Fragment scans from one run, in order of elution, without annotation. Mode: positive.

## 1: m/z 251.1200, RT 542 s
> 50 %: m/z 223.0063
15–50 %: m/z 218.9969
≤ 15 %: m/z 191.0317 204.9984 207.0175 209.0031 233.1192

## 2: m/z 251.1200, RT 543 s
> 50 %: m/z 222.9835
15–50 %: m/z 218.9874 233.1388
≤ 15 %: m/z 191.0182 204.9730 206.0894 207.0611 209.0032

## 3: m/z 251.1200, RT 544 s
> 50 %: m/z 223.0185
15–50 %: m/z 218.9882 233.1511
≤ 15 %: m/z 190.9657 205.0711 206.1237 207.0092 209.0996 237.0355

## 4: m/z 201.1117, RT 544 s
> 50 %: m/z 129.0943 183.0839
15–50 %: m/z 111.0771
≤ 15 %: m/z 101.1262 147.1408 155.0682 169.0287 173.1668

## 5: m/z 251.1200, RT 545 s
> 50 %: m/z 222.9902
15–50 %: m/z 218.9818 233.1183
≤ 15 %: m/z 190.9801 204.9985 206.9705 208.9317

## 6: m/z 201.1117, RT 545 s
> 50 %: m/z 129.0297 183.0881
15–50 %: m/z 111.0594
≤ 15 %: m/z 101.0578 147.0284 153.0976 155.0396 165.0453 169.0060 170.9284 173.0708 186.1216

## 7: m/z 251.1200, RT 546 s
> 50 %: m/z 223.0235
15–50 %: m/z 218.9780 233.1545
≤ 15 %: m/z 191.0574 205.0367 206.1709 207.1432 209.0201

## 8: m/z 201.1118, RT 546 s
> 50 %: m/z 129.0713 183.0827
15–50 %: m/z 111.0746
≤ 15 %: m/z 147.1431 155.0425 169.0049 171.0800 173.1304 186.1659

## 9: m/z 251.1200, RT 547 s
> 50 %: m/z 223.0312
15–50 %: m/z 219.0084
≤ 15 %: m/z 191.0328 205.1159 207.1218 209.0381 233.1490

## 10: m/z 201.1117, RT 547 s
> 50 %: m/z 129.0792 183.1115
15–50 %: m/z 111.0746
≤ 15 %: m/z 147.0553 155.0366 169.0204 171.0580 173.0872

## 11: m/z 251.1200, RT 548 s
> 50 %: m/z 223.0299
15–50 %: m/z 219.0028
≤ 15 %: m/z 191.0175 204.9767 206.9668 209.0132 233.1148

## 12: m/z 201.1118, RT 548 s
> 50 %: m/z 129.1051 183.1032
15–50 %: m/z 111.0802
≤ 15 %: m/z 101.1176 147.0668 155.0507 169.0681 171.0440 173.1464

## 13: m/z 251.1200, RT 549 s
> 50 %: m/z 222.9940
15–50 %: m/z 218.9848
≤ 15 %: m/z 191.0722 204.9604 207.0186 233.1327

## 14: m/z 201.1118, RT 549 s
> 50 %: m/z 129.0420 183.1104
15–50 %: m/z 111.0973
≤ 15 %: m/z 147.0851 155.0816 169.0414 173.2107

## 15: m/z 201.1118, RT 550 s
> 50 %: m/z 129.0754 183.0797
15–50 %: m/z 111.0765
≤ 15 %: m/z 101.0703 147.1028 155.0307 169.0626 171.0317 173.1135

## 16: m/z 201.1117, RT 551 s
> 50 %: m/z 129.1021 183.1089
15–50 %: m/z 111.1021
≤ 15 %: m/z 101.1236 147.0728 155.0559 157.0502 169.1270 170.8806 173.1047

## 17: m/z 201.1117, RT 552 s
> 50 %: m/z 129.0725 183.0928
15–50 %: m/z 111.0717
≤ 15 %: m/z 101.0809 147.0017 155.0582 169.0178 171.0245 173.0757

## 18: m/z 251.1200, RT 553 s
> 50 %: m/z 222.9958
15–50 %: m/z 219.0085
≤ 15 %: m/z 191.0491 204.9725 207.0633 208.9816 233.1046

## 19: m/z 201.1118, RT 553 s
> 50 %: m/z 129.0569 183.0960
15–50 %: m/z 111.0823
≤ 15 %: m/z 101.1133 147.0827 155.0379 157.0706 169.1176 171.0022 173.1240

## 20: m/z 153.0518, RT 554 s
> 50 %: m/z 121.0812 135.0458
15–50 %: m/z 107.1015 125.0478
≤ 15 %: m/z 95.1214 97.0660 109.1269 111.0358 123.0135 136.0998 139.0295

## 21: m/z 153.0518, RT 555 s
> 50 %: m/z 121.0268 135.0806
15–50 %: m/z 125.0603
≤ 15 %: m/z 93.1295 107.0870 109.1326 136.1145 139.0713

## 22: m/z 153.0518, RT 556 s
> 50 %: m/z 121.0498 135.1189
15–50 %: m/z 107.0932 125.0901
≤ 15 %: m/z 97.1346 111.0872 123.0471 136.1040

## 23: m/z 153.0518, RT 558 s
> 50 %: m/z 121.0761 135.1213
15–50 %: m/z 125.1153
≤ 15 %: m/z 93.0950 97.0928 110.1369 136.1767 139.0476

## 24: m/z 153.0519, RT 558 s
> 50 %: m/z 121.0715 135.0370
15–50 %: m/z 125.0767
≤ 15 %: m/z 81.0961 83.1190 97.0981 107.0885 109.1282 111.0898 123.0770 139.0679

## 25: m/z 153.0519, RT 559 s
> 50 %: m/z 121.0550 135.0749
15–50 %: m/z 107.1188 125.0571
≤ 15 %: m/z 111.1283 123.0007 136.0780 139.0883

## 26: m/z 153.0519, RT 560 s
> 50 %: m/z 121.0448 135.0752
15–50 %: m/z 125.1043
≤ 15 %: m/z 95.0964 111.1042 139.1512

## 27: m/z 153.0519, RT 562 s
> 50 %: m/z 121.0729 135.1044
15–50 %: m/z 107.1350 111.0782 125.0712
≤ 15 %: m/z 83.0827 97.0906 123.0587 136.1212 139.0449

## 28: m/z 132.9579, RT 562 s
> 50 %: m/z 88.9766 101.0084
15–50 %: m/z 105.0840
≤ 15 %: m/z 87.0615 88.0312 89.9803 115.0227

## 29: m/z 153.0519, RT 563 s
> 50 %: m/z 121.0594 135.1084
15–50 %: m/z 125.0747
≤ 15 %: m/z 81.0967 83.0725 95.0973 97.0595 107.1057 109.1400 136.0228 139.0633

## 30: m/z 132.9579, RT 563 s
> 50 %: m/z 88.9834 101.0476
≤ 15 %: m/z 86.1076 87.0269 88.0461 90.0889 115.0681

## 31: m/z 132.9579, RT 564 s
> 50 %: m/z 88.9389 101.0259
15–50 %: m/z 105.0378
≤ 15 %: m/z 87.0233 88.0191 115.0421

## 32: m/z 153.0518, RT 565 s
> 50 %: m/z 121.1048 135.0891
15–50 %: m/z 125.1092
≤ 15 %: m/z 95.1222 111.1392 136.1705 139.0764

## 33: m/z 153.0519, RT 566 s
> 50 %: m/z 121.0661 135.0671
15–50 %: m/z 111.1293 125.0974
≤ 15 %: m/z 93.0886 107.1339 109.1173 122.9591 136.1174 138.9831

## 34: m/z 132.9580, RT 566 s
> 50 %: m/z 88.9992 101.0435
15–50 %: m/z 105.0804
≤ 15 %: m/z 88.0352 89.9703 114.9531

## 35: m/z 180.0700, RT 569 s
> 50 %: m/z 105.0249
15–50 %: m/z 162.0364
≤ 15 %: m/z 134.0438 152.0643

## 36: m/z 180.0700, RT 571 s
> 50 %: m/z 105.0771
15–50 %: m/z 162.0533
≤ 15 %: m/z 134.0956 152.1014

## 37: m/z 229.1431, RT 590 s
> 50 %: m/z 211.1466
15–50 %: m/z 129.1017 147.0938
≤ 15 %: m/z 111.0804 141.0786 183.0645 185.0467 193.1642 197.1316 201.1298

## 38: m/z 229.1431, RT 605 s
> 50 %: m/z 211.1553
15–50 %: m/z 129.1035 147.0759
≤ 15 %: m/z 83.1188 111.0936 141.1228 183.1262 186.1554 187.1085 193.1287 197.0277 201.0505 202.1853 211.9173

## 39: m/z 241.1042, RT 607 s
> 50 %: m/z 180.1062 209.0861 222.1433 223.1304
15–50 %: m/z 179.1008 181.0813 194.0982 195.0627 197.0406 211.1138 213.1079
≤ 15 %: m/z 183.2160 185.0542 193.1461 196.1524 198.0228 199.0932 205.1098 208.1071 225.1810 226.1601 227.1176

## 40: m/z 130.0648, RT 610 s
> 50 %: m/z 84.1039
15–50 %: m/z 74.1065 87.0894 102.0896
≤ 15 %: m/z 85.1016 86.0448 97.1326 99.0717 103.1128 113.1156

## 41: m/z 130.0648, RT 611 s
> 50 %: m/z 84.0897
15–50 %: m/z 87.0176 102.1257 112.1116
≤ 15 %: m/z 85.1092 86.1044 98.1342 98.9992 100.1021 101.1147 113.1498

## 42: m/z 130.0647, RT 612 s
> 50 %: m/z 84.0502
15–50 %: m/z 74.0810 86.9778 102.1197 112.1162
≤ 15 %: m/z 58.0705 85.1163 86.0759 88.1210 99.0961 100.9991 103.1088 113.1257

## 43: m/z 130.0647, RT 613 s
> 50 %: m/z 84.0867
15–50 %: m/z 74.0715 87.0054 102.0632 112.0779
≤ 15 %: m/z 70.1037 86.0117 88.0914 98.1240 99.0712 103.1269 113.1555

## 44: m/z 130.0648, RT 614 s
> 50 %: m/z 84.0806
15–50 %: m/z 87.0259
≤ 15 %: m/z 97.1197 99.1181 101.1049 113.0773

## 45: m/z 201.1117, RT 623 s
> 50 %: m/z 129.1014 183.1301
15–50 %: m/z 111.1145
≤ 15 %: m/z 101.1273 147.1629 159.1930 169.1337 173.1899

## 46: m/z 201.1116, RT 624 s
> 50 %: m/z 129.0449 183.0910
15–50 %: m/z 111.0791
≤ 15 %: m/z 101.0558 147.0913 159.0973 169.0728 173.0910

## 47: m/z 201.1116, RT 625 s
> 50 %: m/z 129.0690 183.0637
15–50 %: m/z 111.0739
≤ 15 %: m/z 101.1128 147.0689 159.1428 169.1496 173.0658

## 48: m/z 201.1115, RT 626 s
> 50 %: m/z 129.0179 183.0795
15–50 %: m/z 111.0644
≤ 15 %: m/z 101.1110 145.1163 147.0403 157.0497 159.0479 169.1530 173.0526 174.1266 184.0841

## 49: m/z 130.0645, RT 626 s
> 50 %: m/z 84.0779
15–50 %: m/z 86.1046 87.0459
≤ 15 %: m/z 85.1156

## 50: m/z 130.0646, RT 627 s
> 50 %: m/z 84.0740
15–50 %: m/z 74.0630 86.0874 87.0716 102.1320 112.0636
≤ 15 %: m/z 85.0948 88.1183 98.0627 99.0826

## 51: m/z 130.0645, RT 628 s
> 50 %: m/z 84.1001
15–50 %: m/z 86.0571 87.0526
≤ 15 %: m/z 74.0976 85.0504 103.1307 113.1376

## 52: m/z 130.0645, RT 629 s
> 50 %: m/z 84.0657
15–50 %: m/z 85.9979 86.9998 102.1230
≤ 15 %: m/z 98.0979 99.0302 103.0461

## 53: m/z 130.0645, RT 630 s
> 50 %: m/z 87.0968 102.1422 112.1458
15–50 %: m/z 86.1174 99.1169 113.1328
≤ 15 %: m/z 97.0956 101.1026 104.0322 110.1114 114.0911

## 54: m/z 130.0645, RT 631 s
> 50 %: m/z 84.0662
15–50 %: m/z 87.0548
≤ 15 %: m/z 85.0895 88.1095 98.1331 99.1102 100.0501 101.1185

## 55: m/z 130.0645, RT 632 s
> 50 %: m/z 84.0792
15–50 %: m/z 87.0816 102.1209 112.1076
≤ 15 %: m/z 74.0601 86.1152 98.1107 99.1262 113.1313

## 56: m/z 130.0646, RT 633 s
> 50 %: m/z 84.0471
15–50 %: m/z 86.9898 102.0726
≤ 15 %: m/z 85.0813 86.0895 98.0418 99.1281 113.0449

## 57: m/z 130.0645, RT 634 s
> 50 %: m/z 84.0695
15–50 %: m/z 86.9856 102.1092 112.1539
≤ 15 %: m/z 74.0863 85.0814 86.0809 88.0821 98.1338 99.0532 100.9239 111.0945 113.1241

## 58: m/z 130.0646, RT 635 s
> 50 %: m/z 84.0819
15–50 %: m/z 87.0058 112.0714
≤ 15 %: m/z 85.0363 85.9991 98.1096 99.0405 113.1387

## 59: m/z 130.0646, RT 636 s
> 50 %: m/z 87.0027 102.0452
15–50 %: m/z 85.0608 86.0493 88.1214 112.0972
≤ 15 %: m/z 57.0878 70.9066 98.9953 100.1368 101.0300 103.0830 109.0315 111.1037 114.9621

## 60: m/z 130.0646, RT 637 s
> 50 %: m/z 84.1010
15–50 %: m/z 86.0734 87.0800 102.1349 112.1086
≤ 15 %: m/z 71.0745 85.0626 99.1107

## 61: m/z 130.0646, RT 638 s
> 50 %: m/z 87.0827 102.1288
15–50 %: m/z 99.0567
≤ 15 %: m/z 71.0902 91.0396 95.1321 101.0893 110.0330 121.0946 122.1058

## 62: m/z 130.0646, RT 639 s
> 50 %: m/z 84.1122
15–50 %: m/z 87.0440 112.0635
≤ 15 %: m/z 86.1102 98.1353 99.1111 101.1126 113.1351

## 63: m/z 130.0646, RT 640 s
> 50 %: m/z 84.0821
15–50 %: m/z 87.0091 98.0467 112.0841
≤ 15 %: m/z 85.0460 86.0473 99.0649 100.1263 101.0623 103.0717 113.0215 114.0014

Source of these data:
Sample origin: Homo sapiens
Mass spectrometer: LTQ Orbitrap Velos (Thermo Scientific)
Material: maternal plasma
Dataset: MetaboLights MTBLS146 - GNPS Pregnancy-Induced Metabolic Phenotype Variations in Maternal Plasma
